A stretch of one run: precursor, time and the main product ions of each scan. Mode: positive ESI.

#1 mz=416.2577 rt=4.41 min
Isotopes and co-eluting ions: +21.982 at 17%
mass=86.104;height=14
mass=111.037;height=7
mass=132.096;height=7
mass=208.012;height=7
mass=242.004;height=14
mass=267.165;height=21
mass=268.133;height=7
mass=285.167;height=100
mass=303.183;height=7
mass=416.252;height=7

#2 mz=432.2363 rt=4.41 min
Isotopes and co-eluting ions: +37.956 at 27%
mass=170.049;height=9
mass=284.110;height=9
mass=301.139;height=100

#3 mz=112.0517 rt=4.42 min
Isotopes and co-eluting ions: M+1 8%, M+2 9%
mass=55.930;height=100

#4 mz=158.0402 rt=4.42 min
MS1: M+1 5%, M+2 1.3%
mass=40.961;height=100

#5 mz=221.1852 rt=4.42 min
mass=60.080;height=9
mass=104.104;height=100

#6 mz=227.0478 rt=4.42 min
mass=104.106;height=100
mass=110.051;height=33

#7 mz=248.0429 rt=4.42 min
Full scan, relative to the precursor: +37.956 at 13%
mass=58.070;height=10
mass=59.070;height=20
mass=69.072;height=20
mass=70.062;height=20
mass=86.096;height=40
mass=94.926;height=30
mass=112.080;height=10
mass=113.094;height=10
mass=113.985;height=10
mass=118.088;height=100
mass=119.091;height=30
mass=130.953;height=10
mass=131.096;height=20

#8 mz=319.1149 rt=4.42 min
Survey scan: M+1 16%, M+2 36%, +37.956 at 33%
mass=86.960;height=33
mass=96.925;height=33
mass=112.885;height=33
mass=124.047;height=33
mass=142.017;height=33
mass=144.014;height=33
mass=144.036;height=33
mass=170.044;height=33
mass=189.028;height=100
mass=217.025;height=33

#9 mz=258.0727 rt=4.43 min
mass=96.079;height=29
mass=97.081;height=15
mass=140.068;height=90
mass=141.068;height=100

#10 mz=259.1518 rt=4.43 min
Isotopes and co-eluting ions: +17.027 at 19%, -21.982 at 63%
mass=96.072;height=51
mass=97.074;height=17
mass=98.086;height=17
mass=118.078;height=34
mass=118.087;height=68
mass=140.068;height=100
mass=141.070;height=68
mass=142.073;height=68

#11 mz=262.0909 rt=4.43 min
mass=40.964;height=100
mass=67.017;height=9
mass=118.084;height=28
mass=140.007;height=9
mass=144.112;height=9
mass=170.042;height=9
mass=218.065;height=28

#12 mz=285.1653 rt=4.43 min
mass=86.092;height=50
mass=118.081;height=50
mass=153.038;height=50
mass=153.050;height=50
mass=154.078;height=100
mass=226.079;height=50
mass=239.160;height=50
mass=244.075;height=50
mass=267.149;height=50

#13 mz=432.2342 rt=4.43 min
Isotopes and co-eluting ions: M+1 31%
mass=170.051;height=13
mass=284.110;height=5
mass=301.146;height=100

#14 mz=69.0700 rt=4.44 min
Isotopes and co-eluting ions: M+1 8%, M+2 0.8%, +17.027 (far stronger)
mass=41.039;height=100

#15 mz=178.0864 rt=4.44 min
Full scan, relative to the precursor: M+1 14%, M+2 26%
mass=58.062;height=9
mass=59.073;height=9
mass=65.037;height=9
mass=79.053;height=9
mass=91.043;height=9
mass=91.052;height=9
mass=94.063;height=9
mass=103.050;height=9
mass=104.054;height=17
mass=105.066;height=9
mass=106.065;height=26
mass=115.057;height=9
mass=119.083;height=26
mass=120.086;height=17
mass=132.044;height=17
mass=132.075;height=78
mass=160.069;height=26
mass=178.090;height=100

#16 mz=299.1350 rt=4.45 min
mass=156.046;height=60
mass=182.061;height=100

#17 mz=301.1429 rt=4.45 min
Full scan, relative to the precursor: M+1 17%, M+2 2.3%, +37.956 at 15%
mass=56.963;height=11
mass=86.092;height=11
mass=108.016;height=11
mass=109.030;height=22
mass=124.033;height=11
mass=124.047;height=33
mass=126.058;height=22
mass=140.037;height=22
mass=142.064;height=22
mass=152.030;height=11
mass=152.044;height=11
mass=153.033;height=33
mass=170.051;height=100
mass=184.053;height=11

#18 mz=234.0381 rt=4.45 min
mass=85.029;height=67
mass=87.028;height=33
mass=98.071;height=67
mass=117.045;height=33
mass=117.105;height=100
mass=118.079;height=67
mass=119.094;height=33
mass=155.072;height=33
mass=173.086;height=33

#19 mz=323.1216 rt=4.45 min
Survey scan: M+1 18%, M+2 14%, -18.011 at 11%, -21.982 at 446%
mass=112.892;height=100
mass=114.890;height=50
mass=118.084;height=50

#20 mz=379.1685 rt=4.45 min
mass=140.068;height=100
mass=218.061;height=11
mass=262.083;height=11
mass=262.099;height=11

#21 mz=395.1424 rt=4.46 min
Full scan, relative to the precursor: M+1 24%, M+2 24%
mass=112.047;height=4
mass=112.894;height=4
mass=156.044;height=100

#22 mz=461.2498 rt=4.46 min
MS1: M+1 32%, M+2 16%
mass=70.066;height=10
mass=86.095;height=10
mass=94.928;height=20
mass=106.043;height=10
mass=112.888;height=10
mass=136.061;height=10
mass=156.041;height=10
mass=156.116;height=10
mass=175.117;height=31
mass=176.066;height=20
mass=176.867;height=10
mass=207.996;height=10
mass=242.098;height=10
mass=271.171;height=10
mass=271.190;height=20
mass=288.196;height=10
mass=461.248;height=100

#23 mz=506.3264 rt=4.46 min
mass=112.895;height=11
mass=225.155;height=11
mass=255.107;height=34
mass=255.125;height=23
mass=255.137;height=11
mass=389.245;height=100

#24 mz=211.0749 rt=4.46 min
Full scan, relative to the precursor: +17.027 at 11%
mass=40.962;height=100
mass=56.962;height=100
mass=108.007;height=50
mass=122.031;height=50
mass=124.045;height=50
mass=170.047;height=50

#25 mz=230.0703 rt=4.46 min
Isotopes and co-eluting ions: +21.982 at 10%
mass=56.963;height=8
mass=85.026;height=8
mass=96.051;height=8
mass=98.973;height=100
mass=118.076;height=8
mass=124.031;height=8
mass=124.047;height=8

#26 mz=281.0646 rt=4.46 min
mass=40.963;height=100
mass=104.097;height=50
mass=121.085;height=50
mass=148.026;height=50

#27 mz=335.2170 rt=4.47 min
mass=60.078;height=18
mass=85.030;height=91
mass=118.081;height=9
mass=118.088;height=4
mass=144.098;height=4
mass=159.060;height=22
mass=159.080;height=9
mass=160.040;height=18
mass=160.049;height=4
mass=204.024;height=9
mass=204.042;height=9
mass=218.134;height=100

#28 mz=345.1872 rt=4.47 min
mass=83.002;height=33
mass=86.096;height=67
mass=112.900;height=33
mass=118.081;height=33
mass=168.080;height=33
mass=176.066;height=100
mass=192.024;height=33
mass=192.036;height=67
mass=214.081;height=67
mass=214.099;height=67
mass=285.169;height=100
mass=303.180;height=33

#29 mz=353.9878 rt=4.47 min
mass=86.087;height=33
mass=86.097;height=33
mass=87.099;height=33
mass=112.894;height=33
mass=127.052;height=33
mass=132.105;height=33
mass=138.046;height=100
mass=138.065;height=33
mass=139.049;height=67
mass=139.059;height=100
mass=144.063;height=67
mass=145.059;height=33
mass=168.067;height=100
mass=169.061;height=33
mass=187.083;height=33
mass=205.097;height=33
mass=280.036;height=33

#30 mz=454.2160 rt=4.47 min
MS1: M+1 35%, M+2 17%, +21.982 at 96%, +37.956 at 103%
mass=112.892;height=22
mass=114.885;height=11
mass=208.008;height=11
mass=322.154;height=11
mass=323.116;height=100
mass=341.130;height=11
mass=454.222;height=22

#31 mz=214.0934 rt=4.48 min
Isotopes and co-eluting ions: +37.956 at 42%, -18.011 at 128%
mass=82.994;height=100
mass=83.000;height=50
mass=86.091;height=25
mass=110.999;height=25
mass=140.060;height=25
mass=156.034;height=25
mass=167.072;height=25
mass=168.076;height=50

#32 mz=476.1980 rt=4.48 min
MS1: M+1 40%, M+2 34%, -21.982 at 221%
mass=112.894;height=25
mass=114.891;height=25
mass=118.088;height=25
mass=133.083;height=50
mass=176.068;height=75
mass=192.032;height=25
mass=200.026;height=50
mass=208.016;height=25
mass=218.125;height=25
mass=218.152;height=25
mass=285.152;height=25
mass=296.027;height=25
mass=359.226;height=50
mass=359.242;height=50
mass=476.194;height=100

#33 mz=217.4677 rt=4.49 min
mass=85.030;height=100

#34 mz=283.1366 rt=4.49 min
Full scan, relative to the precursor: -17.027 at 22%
mass=112.891;height=20
mass=118.084;height=20
mass=123.072;height=20
mass=136.069;height=40
mass=136.081;height=40
mass=151.095;height=100

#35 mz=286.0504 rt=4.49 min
mass=86.094;height=20
mass=118.074;height=20
mass=119.071;height=60
mass=139.002;height=20
mass=167.081;height=20
mass=195.078;height=20
mass=199.091;height=40
mass=222.070;height=20
mass=223.074;height=80
mass=223.089;height=40
mass=225.089;height=20
mass=227.060;height=40
mass=240.104;height=100
mass=240.117;height=60
mass=241.089;height=20
mass=251.070;height=40

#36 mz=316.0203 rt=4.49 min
mass=98.975;height=100

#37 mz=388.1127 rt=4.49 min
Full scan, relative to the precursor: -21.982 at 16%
mass=71.089;height=50
mass=89.060;height=50
mass=101.054;height=50
mass=111.044;height=50
mass=129.054;height=100

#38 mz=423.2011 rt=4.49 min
mass=258.061;height=100
mass=264.162;height=100
mass=280.059;height=100

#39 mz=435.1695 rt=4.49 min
mass=70.064;height=8
mass=85.025;height=16
mass=153.106;height=12
mass=159.067;height=16
mass=201.110;height=20
mass=218.144;height=100
mass=229.085;height=12
mass=229.093;height=8
mass=362.004;height=23

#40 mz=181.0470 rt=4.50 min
mass=54.985;height=16
mass=98.975;height=100

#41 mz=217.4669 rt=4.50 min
mass=57.030;height=20
mass=85.030;height=100
mass=111.050;height=20

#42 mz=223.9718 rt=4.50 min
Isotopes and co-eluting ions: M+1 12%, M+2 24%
mass=84.048;height=100
mass=85.025;height=100
mass=86.048;height=100
mass=96.045;height=100
mass=126.052;height=100
mass=140.056;height=100
mass=144.059;height=100

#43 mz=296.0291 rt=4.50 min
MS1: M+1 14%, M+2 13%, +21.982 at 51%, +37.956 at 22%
mass=59.047;height=50
mass=132.096;height=50
mass=149.023;height=50
mass=279.120;height=100

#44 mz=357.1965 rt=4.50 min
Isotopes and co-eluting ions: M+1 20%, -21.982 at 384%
mass=96.080;height=7
mass=136.058;height=7
mass=140.066;height=100
mass=181.048;height=13
mass=250.091;height=13

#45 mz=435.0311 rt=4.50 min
mass=70.065;height=8
mass=85.028;height=14
mass=153.100;height=8
mass=159.064;height=8
mass=201.090;height=6
mass=201.118;height=11
mass=218.138;height=100
mass=229.106;height=8
mass=361.999;height=6
mass=362.023;height=11

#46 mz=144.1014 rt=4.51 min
mass=44.013;height=50
mass=58.061;height=50
mass=84.081;height=100
mass=109.025;height=50
mass=113.028;height=50
mass=144.100;height=100

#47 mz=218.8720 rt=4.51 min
mass=57.031;height=5
mass=60.080;height=6
mass=85.028;height=100
mass=86.031;height=61

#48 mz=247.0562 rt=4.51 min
mass=70.067;height=33
mass=70.073;height=8
mass=86.031;height=8
mass=90.058;height=17
mass=98.025;height=8
mass=112.086;height=25
mass=115.098;height=8
mass=118.091;height=100
mass=124.070;height=8
mass=124.091;height=17
mass=130.098;height=25
mass=148.074;height=8
mass=170.046;height=8

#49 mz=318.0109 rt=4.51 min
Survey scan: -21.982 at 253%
mass=96.921;height=100
mass=113.989;height=14

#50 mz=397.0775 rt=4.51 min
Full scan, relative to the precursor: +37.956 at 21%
mass=112.894;height=67
mass=156.041;height=33
mass=158.038;height=33
mass=176.066;height=100
mass=176.078;height=33
mass=279.047;height=33
mass=296.013;height=33
mass=324.054;height=100
mass=324.077;height=67

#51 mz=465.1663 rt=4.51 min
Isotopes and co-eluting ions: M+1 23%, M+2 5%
mass=223.975;height=16
mass=226.067;height=6
mass=244.077;height=100
mass=280.050;height=6
mass=280.064;height=6
mass=296.030;height=6
mass=296.049;height=6
mass=465.165;height=6

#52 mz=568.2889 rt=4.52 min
mass=271.123;height=15
mass=281.140;height=15
mass=281.157;height=7
mass=288.134;height=7
mass=434.165;height=7
mass=469.229;height=15
mass=508.138;height=7
mass=568.289;height=100

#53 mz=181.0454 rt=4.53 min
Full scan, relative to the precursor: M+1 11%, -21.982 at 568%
mass=54.985;height=14
mass=98.978;height=100

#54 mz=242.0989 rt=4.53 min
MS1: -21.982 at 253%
mass=98.975;height=67
mass=99.984;height=33
mass=100.954;height=33
mass=112.036;height=100
mass=153.052;height=67
mass=167.061;height=33
mass=170.085;height=67
mass=171.063;height=67
mass=194.067;height=33
mass=194.083;height=33
mass=212.098;height=33
mass=224.089;height=67

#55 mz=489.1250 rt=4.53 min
mass=114.884;height=33
mass=207.996;height=33
mass=209.983;height=33
mass=279.926;height=33
mass=355.042;height=33
mass=411.091;height=33
mass=471.100;height=67
mass=471.134;height=33
mass=489.131;height=100

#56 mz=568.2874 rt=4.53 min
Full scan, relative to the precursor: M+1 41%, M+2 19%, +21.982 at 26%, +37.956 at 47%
mass=114.887;height=20
mass=136.074;height=40
mass=169.087;height=20
mass=169.102;height=20
mass=223.976;height=20
mass=253.123;height=20
mass=271.116;height=100
mass=281.150;height=60
mass=288.141;height=60
mass=316.136;height=20
mass=420.190;height=20
mass=420.219;height=20
mass=423.217;height=20
mass=434.165;height=20
mass=451.209;height=40
mass=469.196;height=40
mass=469.217;height=100
mass=469.254;height=40

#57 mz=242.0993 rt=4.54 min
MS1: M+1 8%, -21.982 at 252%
mass=70.063;height=50
mass=84.045;height=50
mass=112.039;height=100
mass=125.052;height=50
mass=138.053;height=100
mass=153.045;height=50
mass=171.059;height=100
mass=184.080;height=50
mass=194.081;height=100
mass=224.081;height=100

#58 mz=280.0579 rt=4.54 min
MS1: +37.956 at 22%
mass=40.959;height=100
mass=59.060;height=75
mass=120.080;height=100
mass=120.088;height=25
mass=137.065;height=25
mass=149.020;height=50
mass=150.027;height=50
mass=150.032;height=25

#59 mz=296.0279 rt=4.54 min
mass=164.092;height=50
mass=279.134;height=100

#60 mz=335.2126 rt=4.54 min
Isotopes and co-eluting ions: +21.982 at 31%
mass=60.080;height=17
mass=85.027;height=70
mass=112.892;height=17
mass=143.955;height=17
mass=158.019;height=35
mass=159.054;height=17
mass=159.064;height=35
mass=159.070;height=17
mass=186.007;height=17
mass=204.031;height=35
mass=218.134;height=100

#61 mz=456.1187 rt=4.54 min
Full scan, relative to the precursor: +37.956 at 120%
mass=114.038;height=20
mass=122.030;height=20
mass=148.078;height=20
mass=160.032;height=60
mass=160.046;height=100
mass=176.057;height=20
mass=217.058;height=20
mass=220.044;height=40
mass=279.076;height=20
mass=297.090;height=20
mass=317.113;height=20
mass=335.093;height=20

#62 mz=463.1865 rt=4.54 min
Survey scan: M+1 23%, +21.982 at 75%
mass=112.040;height=10
mass=224.077;height=5
mass=224.094;height=5
mass=242.103;height=100
mass=244.075;height=10
mass=343.130;height=5
mass=419.171;height=5

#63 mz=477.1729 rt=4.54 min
mass=242.099;height=33
mass=258.070;height=100
mass=459.154;height=67
mass=459.169;height=33
mass=477.177;height=67

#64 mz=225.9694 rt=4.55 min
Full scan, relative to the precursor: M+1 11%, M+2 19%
mass=40.964;height=100
mass=96.040;height=50
mass=96.050;height=50
mass=110.066;height=50
mass=120.062;height=50
mass=138.062;height=100

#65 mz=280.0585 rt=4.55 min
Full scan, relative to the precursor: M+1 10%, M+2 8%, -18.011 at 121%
mass=40.960;height=100
mass=59.061;height=80
mass=120.083;height=48
mass=137.066;height=16
mass=149.018;height=16
mass=150.020;height=16

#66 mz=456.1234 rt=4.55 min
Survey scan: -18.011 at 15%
mass=76.022;height=16
mass=91.057;height=16
mass=120.079;height=16
mass=122.033;height=16
mass=148.069;height=16
mass=160.044;height=100
mass=161.039;height=16
mass=176.065;height=31
mass=212.110;height=16
mass=217.038;height=16
mass=217.069;height=31
mass=220.052;height=31
mass=279.068;height=16
mass=317.093;height=16
mass=325.108;height=16

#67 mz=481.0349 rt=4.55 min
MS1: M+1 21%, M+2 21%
mass=112.892;height=14
mass=223.976;height=86
mass=260.049;height=100
mass=278.006;height=14
mass=296.023;height=72

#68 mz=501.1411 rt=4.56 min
mass=280.048;height=100
mass=280.081;height=11
mass=282.058;height=11
mass=501.143;height=11

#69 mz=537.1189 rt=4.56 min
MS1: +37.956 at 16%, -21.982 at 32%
mass=147.065;height=15
mass=148.067;height=15
mass=280.048;height=44
mass=281.037;height=15
mass=282.046;height=15
mass=296.028;height=100
mass=357.046;height=15
mass=389.052;height=15
mass=407.049;height=15
mass=416.049;height=15

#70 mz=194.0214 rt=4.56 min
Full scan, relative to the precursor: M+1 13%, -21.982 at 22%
mass=40.960;height=100
mass=135.042;height=33

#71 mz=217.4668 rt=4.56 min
mass=85.025;height=100

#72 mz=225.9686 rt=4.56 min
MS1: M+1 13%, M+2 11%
mass=59.049;height=100
mass=102.964;height=100
mass=107.047;height=100
mass=110.069;height=100

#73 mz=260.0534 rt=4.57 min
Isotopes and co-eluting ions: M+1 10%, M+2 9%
mass=40.962;height=100
mass=86.090;height=4
mass=86.099;height=4
mass=98.971;height=4
mass=98.978;height=4

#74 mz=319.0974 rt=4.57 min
mass=142.003;height=40
mass=144.014;height=100
mass=188.002;height=60

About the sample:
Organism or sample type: Homo sapiens
MS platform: ABI Sciex 6600 TripleTOF
Material: Cultured cells
Strain: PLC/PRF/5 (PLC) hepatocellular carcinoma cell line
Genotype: circLARP2 knockout
This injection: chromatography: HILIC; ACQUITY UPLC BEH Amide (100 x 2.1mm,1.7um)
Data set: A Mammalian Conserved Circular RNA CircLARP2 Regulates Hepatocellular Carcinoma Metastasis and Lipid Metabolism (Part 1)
